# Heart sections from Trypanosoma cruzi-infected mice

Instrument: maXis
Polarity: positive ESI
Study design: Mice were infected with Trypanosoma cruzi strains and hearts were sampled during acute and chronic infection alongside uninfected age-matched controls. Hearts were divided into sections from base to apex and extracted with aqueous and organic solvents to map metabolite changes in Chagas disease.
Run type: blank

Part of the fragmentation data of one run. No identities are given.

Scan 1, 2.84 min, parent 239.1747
239.175;100.0
207.134;29.9
198.128;18.7
192.959;21.0
191.000;17.3
189.043;25.2
187.058;19.2
179.083;17.3
172.996;61.7
171.014;20.1
168.088;26.6
139.050;18.2
137.108;18.2
137.030;20.6
135.087;23.8
133.101;38.3
133.075;16.8
129.046;60.7
125.064;19.2
124.081;41.6
122.104;22.4
113.096;16.8
113.015;50.9
111.035;32.7
107.089;38.8
105.069;19.6
105.036;18.7
99.045;18.2
97.069;29.4
95.053;27.1
95.011;21.5
93.071;31.8
91.057;58.0
82.054;20.1
81.071;30.8
81.048;18.7

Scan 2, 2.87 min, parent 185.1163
185.117;100.0
182.044;6.7
173.143;7.6
167.054;6.0
157.142;5.1
154.021;6.5
153.010;6.2
149.094;7.4
131.975;15.7
129.073;10.6
128.964;7.2
128.030;6.5
127.077;6.2
125.093;5.6
125.000;8.8
121.033;5.6
119.952;6.7
119.030;6.0
117.977;5.6
117.038;8.1
116.978;7.4
114.967;8.3
114.090;7.9
108.959;5.6
108.091;5.3
106.981;5.3
106.964;5.6
103.024;6.9
95.086;7.0
95.016;11.4
94.944;6.3
90.947;8.8
89.042;6.0
82.069;9.7
81.070;18.0
79.023;18.5

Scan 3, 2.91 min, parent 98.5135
97.013;17.6
96.010;81.8
95.013;8.7
92.949;5.9
91.950;8.7
90.949;46.7
89.941;5.9
88.958;9.7
87.088;2.8
87.005;100.0
86.008;7.9
74.998;7.1

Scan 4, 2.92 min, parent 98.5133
96.010;93.8
92.029;2.4
90.948;39.0
89.947;10.1
88.949;3.7
87.042;2.4
87.005;100.0
85.002;12.3

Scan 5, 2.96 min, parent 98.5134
97.007;5.5
96.011;100.0
95.011;3.1
91.915;3.1
90.948;22.8
88.953;13.9
88.004;4.1
87.005;87.0

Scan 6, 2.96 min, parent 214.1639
214.165;22.0
209.157;10.7
206.075;6.3
197.089;5.3
195.126;5.8
191.147;22.2
188.108;10.9
185.054;4.7
184.957;20.6
170.054;4.6
160.129;5.6
155.126;14.2
151.141;4.9
145.043;5.6
134.976;6.7
132.991;4.6
131.088;15.3
130.050;5.5
129.050;26.1
117.072;5.4
113.021;13.0
109.103;16.6
107.054;5.1
101.019;7.1
97.066;10.6
95.087;25.0
95.016;24.2
93.072;6.5
93.038;7.6
90.948;6.3
83.088;10.6
81.073;15.1
80.022;8.1
79.023;100.0
77.008;13.7
76.026;7.4

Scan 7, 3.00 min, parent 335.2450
335.246;5.1
223.123;4.7
215.026;3.5
189.027;3.2
184.966;4.1
184.034;3.9
173.012;8.7
172.017;11.2
171.016;100.0
168.946;3.5
163.002;4.6
157.021;6.8
156.998;17.7
155.021;41.7
154.005;6.9
153.004;24.2
149.030;3.2
139.025;4.5
138.982;3.8
137.010;25.6
123.081;3.7
122.062;3.5
121.015;13.0
118.998;3.8
118.067;4.5
107.054;3.9
105.039;3.7
95.059;3.7
93.069;3.3
93.043;3.3
91.055;7.4
81.071;6.8
80.052;4.9
79.052;3.6
77.024;4.2
75.027;9.3

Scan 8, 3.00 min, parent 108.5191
106.015;2.5
105.016;19.4
102.951;2.2
99.948;4.0
97.959;2.2
97.012;2.4
96.011;100.0
95.014;12.9
93.010;2.0
90.949;12.5
88.955;2.6
87.006;75.9
86.009;6.1
80.941;2.4
78.003;6.9

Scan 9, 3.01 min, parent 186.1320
181.127;3.2
179.140;3.4
175.082;2.8
171.018;3.2
162.986;3.8
158.012;2.8
157.078;3.4
152.987;2.8
148.991;3.3
145.103;3.0
142.073;5.2
141.128;7.0
131.976;5.3
129.056;3.5
127.011;2.9
118.970;9.9
117.982;5.9
117.074;6.4
117.034;2.9
116.968;4.8
113.950;4.4
113.024;4.7
109.081;2.9
105.036;8.7
100.970;2.8
97.032;13.7
95.018;27.5
93.036;12.8
90.949;3.7
85.068;2.9
83.086;3.3
80.024;5.2
79.022;100.0
77.042;7.1
77.008;10.3
75.028;11.0

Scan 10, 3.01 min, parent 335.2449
335.243;12.4
325.112;3.8
314.119;3.0
251.153;5.0
235.084;4.0
230.137;4.0
228.093;3.3
223.124;8.9
219.046;3.0
180.926;3.6
173.030;4.2
172.996;5.9
172.016;8.7
171.016;100.0
156.999;15.7
155.020;41.1
153.005;15.5
150.103;3.2
143.077;3.5
141.000;3.9
140.023;2.9
137.011;35.3
134.046;3.0
123.089;3.9
121.015;8.8
111.049;4.4
107.085;4.0
97.107;3.4
95.084;6.1
95.051;3.2
91.053;3.5
83.087;7.1
81.073;5.7
79.055;4.0
79.023;3.9
75.028;8.4

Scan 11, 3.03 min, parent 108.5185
106.961;2.7
105.017;9.5
104.016;3.6
99.948;9.1
96.011;100.0
95.011;13.2
94.040;2.3
93.056;2.4
93.009;2.1
90.950;2.7
88.954;3.1
88.010;3.0
87.006;79.9
86.009;12.8
84.001;2.2
81.048;2.8
74.999;4.0

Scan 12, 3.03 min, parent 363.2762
363.272;7.3
348.265;3.6
267.148;5.3
252.159;4.1
251.151;10.1
227.062;3.6
221.037;3.5
212.047;3.4
204.949;3.3
173.012;4.9
172.016;6.0
171.015;100.0
165.128;3.4
158.994;4.4
156.998;11.1
156.018;5.1
155.020;27.5
154.005;5.5
153.003;16.5
150.029;4.9
149.027;10.7
148.979;3.6
138.012;5.3
137.010;20.4
133.103;4.7
121.017;5.3
118.980;3.9
107.086;4.7
105.071;5.3
95.087;7.0
93.037;7.2
91.056;9.4
87.043;3.6
83.085;7.0
81.069;6.5
79.056;8.2

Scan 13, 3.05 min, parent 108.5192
106.021;4.0
105.017;11.3
99.951;6.4
99.911;2.7
98.944;2.4
97.009;2.7
96.010;100.0
95.014;13.3
94.014;4.1
93.059;2.6
92.058;2.5
90.948;8.8
90.905;2.2
88.010;4.8
87.005;69.2
86.007;17.1
85.053;4.4
78.002;2.7
77.001;2.2

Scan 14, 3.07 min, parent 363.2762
363.279;7.8
361.198;3.7
347.263;2.8
253.153;2.5
251.149;9.0
229.041;2.8
198.001;3.3
189.026;2.6
173.012;6.9
172.017;8.3
171.015;100.0
156.999;14.7
156.027;3.2
155.093;3.5
155.020;42.0
154.008;4.6
153.004;27.8
149.029;2.8
147.082;4.6
141.006;2.5
139.025;3.0
138.987;4.2
137.010;24.1
127.077;2.5
121.103;3.1
121.015;15.2
120.000;2.6
119.002;3.1
117.071;3.6
111.048;2.5
95.085;3.5
93.036;4.5
91.057;3.1
81.071;10.0
81.034;2.3
75.026;3.7

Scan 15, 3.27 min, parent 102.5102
101.008;15.4
100.936;11.0
98.942;15.8
97.031;18.4
94.059;21.1
92.948;12.3
91.003;100.0
89.932;14.5
88.021;15.4
85.052;14.9

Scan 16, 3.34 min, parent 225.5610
224.055;2.7
214.053;4.6
213.113;18.3
212.109;71.5
209.047;3.0
200.038;11.9
186.010;2.7
185.116;11.5
184.113;100.0
184.085;7.8
162.034;3.1
160.009;5.1
156.080;6.0
149.983;3.3
134.982;3.8
131.976;46.9
130.003;3.0
129.983;3.6
124.993;3.1
121.065;3.2
118.967;4.6
116.974;12.2
115.970;8.9
113.965;42.8
113.001;3.2
111.967;5.4
110.979;2.7
108.959;18.0
107.085;4.3
105.046;3.3
100.945;4.2
97.972;5.4
95.052;3.0
91.951;3.7
90.949;53.6
88.954;4.0

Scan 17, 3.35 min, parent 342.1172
334.101;3.2
332.060;7.1
326.046;2.9
320.041;2.3
314.084;3.0
306.044;2.7
303.019;2.5
298.072;2.6
288.035;4.4
287.108;4.1
286.107;8.1
286.056;2.7
274.057;4.3
269.099;12.1
268.098;100.0
260.039;6.1
229.086;2.5
216.102;2.4
213.116;4.2
212.109;48.5
211.034;3.0
210.095;3.4
197.046;2.3
196.119;4.3
185.119;7.1
184.112;42.5
171.014;5.7
168.084;2.9
156.085;2.8
148.988;2.5
128.063;2.4
117.071;2.6
95.048;2.2
93.069;2.2
83.088;2.5
77.006;2.7

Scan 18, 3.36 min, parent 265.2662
265.266;73.8
212.108;21.2
184.113;100.0
183.106;2.5
182.095;2.6
168.080;2.3
156.081;7.2
151.122;2.6
123.093;2.8
110.080;3.6
109.076;10.6
97.073;3.4
96.069;11.2
95.060;14.6
91.057;2.1
82.054;10.4
79.057;2.5

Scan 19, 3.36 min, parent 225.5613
214.109;4.4
214.054;7.8
213.112;25.2
212.894;4.0
212.108;55.0
201.980;3.7
200.034;5.0
197.013;5.8
185.113;10.9
184.113;100.0
183.138;3.9
171.015;5.1
168.130;3.9
164.953;4.1
158.013;3.8
156.083;3.9
141.021;3.7
136.959;4.4
132.959;3.6
131.975;45.2
126.970;6.1
121.105;4.0
120.095;3.8
118.971;7.4
117.979;6.7
116.974;13.1
113.965;33.7
111.969;3.6
108.959;18.3
100.944;5.1
97.973;4.3
97.071;4.0
95.088;7.8
90.949;48.7
88.956;4.8
82.053;4.4

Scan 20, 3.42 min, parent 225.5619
215.012;3.9
214.122;8.0
214.052;9.3
213.114;7.1
213.093;5.3
212.110;57.1
212.075;11.0
205.214;4.7
198.797;5.1
197.014;7.5
196.113;13.7
185.117;15.2
185.068;3.9
184.114;100.0
169.083;4.8
168.079;3.8
156.079;6.5
148.993;3.9
147.992;3.7
147.046;4.7
141.985;5.0
133.983;4.0
131.976;43.8
126.057;5.1
123.087;3.7
116.972;18.8
113.965;46.1
112.969;6.3
108.960;22.9
100.945;11.4
97.971;6.6
93.072;3.8
90.949;70.7
88.956;12.2
88.076;4.1
81.067;13.2

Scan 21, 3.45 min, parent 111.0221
108.959;15.0
107.014;10.7
106.016;37.0
105.016;12.7
102.957;3.3
102.941;2.3
101.949;2.4
100.942;2.4
99.949;14.6
98.011;6.9
97.012;32.9
96.011;100.0
95.008;2.3
90.949;12.8
89.005;2.7
88.953;5.3
88.006;6.8
87.005;78.3
78.001;3.7

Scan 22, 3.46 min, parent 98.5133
97.010;14.7
96.011;100.0
95.013;5.3
92.949;3.3
90.949;40.9
89.951;2.3
88.954;2.3
88.006;5.8
87.072;4.5
87.005;59.3
86.078;2.5
84.004;2.6
78.998;2.8
77.993;2.4

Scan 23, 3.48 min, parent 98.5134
97.011;19.0
96.011;100.0
95.010;7.6
94.008;3.4
93.010;3.1
92.954;4.0
90.950;30.1
88.000;4.0
87.029;3.3
87.005;88.0
84.007;3.9
80.942;3.8
78.999;4.6
76.000;7.8
74.940;3.6

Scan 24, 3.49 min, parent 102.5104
101.007;31.1
100.008;37.0
97.028;30.2
91.999;100.0
91.005;34.4

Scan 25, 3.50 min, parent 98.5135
97.012;18.9
96.011;100.0
95.012;3.9
93.008;3.4
90.949;38.4
88.007;14.7
87.109;4.0
87.048;3.3
87.005;90.7
86.008;4.1
84.004;5.6
83.085;3.4
78.000;6.3
75.000;8.3

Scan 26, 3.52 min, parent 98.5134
97.010;39.8
96.011;100.0
95.985;3.7
95.011;8.2
94.007;3.6
90.948;35.6
88.954;6.2
87.124;3.2
87.006;78.0
86.010;3.9
85.004;4.8
84.005;7.3
80.944;3.5
78.000;4.5

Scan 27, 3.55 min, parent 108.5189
106.966;2.9
105.016;12.2
104.996;2.2
100.944;2.7
99.950;6.5
98.948;2.9
97.012;4.9
96.010;100.0
95.013;19.0
94.008;2.4
93.008;4.2
90.950;11.0
90.902;2.2
87.006;59.5
86.945;2.5
86.008;14.9
85.052;3.0
85.008;2.5
84.004;7.8
81.069;2.4
79.055;2.1
77.999;2.5

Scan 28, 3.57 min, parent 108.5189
106.963;2.0
105.017;4.8
104.999;3.4
104.018;5.3
100.942;3.8
99.949;12.9
97.011;2.7
96.010;100.0
95.012;4.3
94.956;2.1
93.008;7.9
91.056;3.5
90.949;2.5
87.006;60.3
86.009;7.7
85.052;2.5
85.009;2.5
84.004;5.3

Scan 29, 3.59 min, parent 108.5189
107.002;3.2
106.015;5.8
105.016;25.5
104.017;2.2
100.945;3.2
99.950;7.0
98.949;9.2
97.010;4.5
96.011;100.0
95.012;11.0
94.011;2.8
93.050;4.1
93.012;2.6
91.901;2.6
90.948;11.1
88.011;4.0
87.005;74.6
86.007;9.3
85.052;9.8
84.004;9.3
81.070;2.8
80.940;4.7
77.999;6.1

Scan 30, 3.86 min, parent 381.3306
381.332;62.5
364.331;3.3
363.320;5.5
345.276;2.2
195.123;3.6
146.046;3.3
145.045;31.1
131.045;5.3
131.029;8.9
130.052;9.9
129.049;100.0
127.035;3.2
114.017;4.8
113.018;35.0
111.039;12.7
95.087;2.2
95.017;5.4
89.060;2.5
81.071;2.6
79.022;2.1
77.007;3.3
